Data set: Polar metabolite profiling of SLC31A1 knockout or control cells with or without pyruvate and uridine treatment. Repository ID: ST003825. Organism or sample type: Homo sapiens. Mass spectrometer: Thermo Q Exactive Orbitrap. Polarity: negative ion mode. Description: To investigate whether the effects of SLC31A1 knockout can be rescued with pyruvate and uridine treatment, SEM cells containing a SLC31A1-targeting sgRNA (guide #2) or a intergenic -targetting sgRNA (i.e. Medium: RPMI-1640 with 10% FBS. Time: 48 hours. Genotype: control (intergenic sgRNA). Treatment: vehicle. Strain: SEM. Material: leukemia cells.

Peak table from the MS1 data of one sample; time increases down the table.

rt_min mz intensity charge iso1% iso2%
8.60 380.065 1.0e5 - - -
8.60 229.987 8.9e4 - - -
8.60 408.087 8.2e4 - - -
8.60 258.985 8.1e4 - - -
8.61 145.021 6.5e5 - - -
8.61 165.098 4.4e5 - - -
8.61 383.047 3.2e5 - - -
8.61 381.085 2.5e5 1 36 -
8.61 141.019 2.5e5 - - -
8.61 172.025 2.1e5 - - -
8.61 136.040 1.9e5 - - -
8.61 422.144 1.9e5 1 14 -
8.61 193.024 1.8e5 - - -
8.61 309.082 1.5e5 - - -
8.61 198.986 1.3e5 - - -
8.61 169.062 1.3e5 - - -
8.61 219.071 1.3e5 - - -
8.61 438.095 1.1e5 - - -
8.61 437.081 1.1e5 - - -
8.61 159.030 1.1e5 - - -
8.61 395.064 9.8e4 - - -
8.63 155.000 1.1e6 - - -
8.63 461.075 6.1e5 1 16 -
8.63 242.080 4.2e5 - - -
8.63 256.096 4.1e5 1 11 -
8.63 343.043 3.7e5 1 14 14
8.63 201.982 2.2e5 - - -
8.63 126.020 1.9e5 - - -
8.63 279.072 1.8e5 - - -
8.63 408.060 1.8e5 - - -
8.63 263.002 1.7e5 - - -
8.63 460.079 1.6e5 - - -
8.63 448.123 1.5e5 - - -
8.63 166.054 1.3e5 - - -
8.63 96.977 1.3e5 - - -
8.63 513.089 9.9e4 - - -
8.63 151.994 8.1e4 - - -
8.66 171.007 1.3e6 - - -
8.66 318.097 7.0e5 1 13 -
8.66 363.057 4.7e5 - - -
8.66 88.988 3.9e5 - - -
8.66 292.073 3.8e5 - - -
8.66 664.120 3.7e5 1 27 7
8.66 165.020 3.3e5 - - -
8.66 266.060 3.1e5 - - -
8.66 215.033 1.7e5 - - -
8.66 116.035 1.7e5 - - -
8.66 289.057 1.2e5 - - -
8.66 445.100 1.0e5 - - -
8.66 371.084 9.9e4 - - -
8.66 130.999 9.5e4 - - -
8.66 442.093 9.5e4 - - -
8.66 451.091 9.2e4 - - -
8.66 236.998 8.0e4 - - -
8.67 223.046 2.9e5 - - -
8.68 307.048 1.1e6 - - -
8.68 348.063 1.1e6 - - -
8.68 319.048 8.6e5 - - -
8.68 85.029 7.8e5 - - -
8.68 363.038 5.9e5 - - -
8.68 421.062 3.8e5 1 12 -
8.68 76.970 3.7e5 - - -
8.68 246.034 3.5e5 - - -
8.68 306.052 2.8e5 - - -
8.68 258.985 2.1e5 - - -
8.68 318.052 1.9e5 - - -
8.68 229.036 1.8e5 - - -
8.68 267.072 1.7e5 - - -
8.68 379.070 1.6e5 - - -
8.68 381.049 1.5e5 - - -
8.68 389.035 1.3e5 - - -
8.68 413.095 1.3e5 - - -
8.68 229.083 1.3e5 - - -
8.68 278.999 1.2e5 - - -
8.68 276.987 1.0e5 - - -
8.68 483.080 1.0e5 - - -
8.68 238.979 9.8e4 - - -
8.68 390.037 9.3e4 - - -
8.68 226.049 9.0e4 - - -
8.68 343.078 8.8e4 - - -
8.68 283.046 8.5e4 - - -
8.68 477.069 8.1e4 - - -
8.68 251.078 7.8e4 - - -
8.68 387.058 7.8e4 - - -
8.70 347.043 9.1e5 - - -
8.70 432.128 6.5e5 1 16 5
8.70 334.047 5.7e5 - - -
8.70 426.937 1.5e5 - - -
8.70 308.981 1.4e5 - - -
8.70 607.940 7.6e4 - - -
8.70 449.075 4.6e5 1 13 -
8.70 373.078 4.4e5 - - -
8.70 441.089 3.3e5 - - -
8.70 221.030 2.6e5 - - -
8.70 92.048 2.6e5 - - -
8.70 429.049 2.6e5 - - -
8.70 391.053 2.3e5 - - -
8.70 354.996 1.9e5 - - -
8.70 448.079 1.7e5 - - -
8.70 362.041 1.7e5 - - -
8.70 479.085 1.7e5 - - -
8.70 291.008 1.5e5 - - -
8.70 523.073 1.3e5 - - -
8.70 237.124 1.3e5 - - -
8.70 382.984 1.1e5 - - -
8.72 381.110 1.4e5 1 11 -
8.72 557.144 1.0e5 - - -
8.73 263.041 3.2e5 - - -
8.73 382.063 2.1e5 - - -
8.73 361.022 2.0e5 - - -
8.73 495.080 1.9e5 - - -
8.75 570.999 9.9e5 1 41 -
8.75 353.993 9.4e5 - - -
8.75 189.004 6.1e5 - - -
8.75 253.002 6.0e5 - - -
8.75 608.161 5.7e5 1 17 5
8.75 72.993 5.6e5 - - -
8.75 322.022 5.5e5 - - -
8.75 365.037 4.9e5 - - -
8.75 389.013 4.4e5 - - -
8.75 397.964 4.2e5 - - -
8.75 350.976 4.1e5 - - -
8.75 253.057 3.4e5 - - -
8.75 619.100 3.1e5 1 48 -
8.75 342.077 3.1e5 - - -
8.75 271.004 2.6e5 - - -
8.78 211.002 1.1e6 - - -
8.78 302.035 2.7e5 - - -
8.80 175.075 1.1e6 - - -
8.80 361.048 6.9e5 - - -
8.83 117.008 6.8e5 - - -
8.83 218.031 6.5e5 - - -
8.83 301.043 4.0e5 - - -
8.83 237.062 3.9e5 - - -
8.83 121.030 3.3e5 - - -
8.83 365.054 3.2e5 - - -
8.83 354.065 2.9e5 - - -
8.83 277.943 2.9e5 - - -
8.83 467.107 2.5e5 - - -
8.85 375.003 7.3e5 - - -
8.85 471.071 5.5e5 1 12 -
8.85 351.022 1.3e5 - - -
8.85 347.060 7.9e5 - - -
8.85 456.087 4.7e5 - - -
8.87 351.103 1.4e5 - - -
8.88 175.315 7.4e5 - - -
8.88 128.007 6.4e5 - - -
8.88 264.073 4.1e5 - - -
8.88 234.992 3.5e5 - - -
8.88 263.041 3.2e5 - - -
8.90 693.124 1.5e5 1 38 -
8.90 131.035 1.1e6 - - -
8.90 393.014 3.5e5 - - -
8.90 363.058 3.4e5 - - -
8.90 544.070 3.1e5 1 15 -
8.92 678.141 1.4e5 1 36 -
8.93 175.271 7.8e5 - - -
8.93 139.004 4.4e5 - - -
8.95 376.006 8.4e4 1 35 -
8.95 233.030 4.7e5 - - -
8.95 549.058 2.6e5 1 26 -
8.95 411.079 2.3e5 - - -
8.98 175.007 1.4e6 - - -
8.98 157.014 8.7e5 - - -
8.98 410.103 8.0e5 1 37 -
8.98 339.960 3.7e5 - - -
8.98 440.106 2.7e5 - - -
9.00 333.069 3.3e5 - - -
9.00 291.072 3.1e5 - - -
9.00 535.075 2.4e5 - - -
9.02 838.141 8.7e5 - - -
9.02 335.043 5.1e5 - - -
9.02 349.042 4.1e5 - - -
9.02 350.049 3.9e5 - - -
9.02 229.036 2.9e5 - - -
9.02 262.018 2.7e5 - - -
9.02 540.053 2.4e5 - - -
9.02 437.020 2.3e5 - - -
9.02 311.062 2.1e5 - - -
9.02 278.999 2.0e5 - - -
9.05 175.041 1.2e6 - - -
9.05 423.079 6.2e5 - - -
9.05 379.069 5.3e5 1 6 -
9.05 334.076 4.9e5 - - -
9.05 181.991 4.7e5 - - -
9.05 662.104 4.5e5 1 22 -
9.05 327.048 3.2e5 1 6 -
9.05 399.078 1.9e5 - - -
9.05 357.028 1.7e5 - - -
9.07 175.008 1.1e6 - - -
9.07 175.043 9.2e5 - - -
9.07 441.089 4.8e5 - - -
9.07 73.029 4.2e5 - - -
9.07 301.057 3.7e5 - - -
9.07 283.264 3.7e5 - - -
9.07 574.036 3.1e5 - - -
9.07 291.085 3.0e5 - - -
9.07 249.062 2.8e5 - - -
9.07 431.064 2.4e5 - - -
9.07 371.084 2.3e5 - - -
